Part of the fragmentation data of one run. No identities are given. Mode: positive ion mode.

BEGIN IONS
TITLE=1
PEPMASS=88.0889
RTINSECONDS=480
51.0316 107
70.0650 392
71.0684 271
84.8793 146
85.0758 166
86.0793 161
88.0888 999
END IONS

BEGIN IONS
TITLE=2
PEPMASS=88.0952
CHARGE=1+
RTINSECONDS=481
53.0150 25
70.0650 58
71.0684 35
86.0793 31
88.0950 999
END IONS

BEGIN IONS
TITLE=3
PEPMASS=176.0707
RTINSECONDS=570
70.9004 54
118.0862 706
148.0752 108
165.1703 74
176.0704 999
END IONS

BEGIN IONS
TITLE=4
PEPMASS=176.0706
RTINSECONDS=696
111.0151 74
118.0860 999
136.1352 55
148.0753 87
176.0702 679
END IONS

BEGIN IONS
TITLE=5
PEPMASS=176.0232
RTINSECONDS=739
52.0350 57
62.9165 53
79.8793 59
118.0861 999
136.8562 67
146.9500 60
END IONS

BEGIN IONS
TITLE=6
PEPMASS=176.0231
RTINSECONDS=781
61.8940 51
89.0357 68
92.9767 61
98.9752 122
118.0861 999
154.9690 65
169.1621 56
END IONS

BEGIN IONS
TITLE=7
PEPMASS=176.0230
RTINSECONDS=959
52.9222 62
52.9777 55
55.0244 60
98.9753 366
116.9856 163
118.0861 999
122.0568 65
134.9962 103
142.0630 53
142.0702 58
153.0065 61
162.0340 56
END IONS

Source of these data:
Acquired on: Thermo Fusion
Method: positive ion mode
Material: metabolite standards
Run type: standard
Dataset: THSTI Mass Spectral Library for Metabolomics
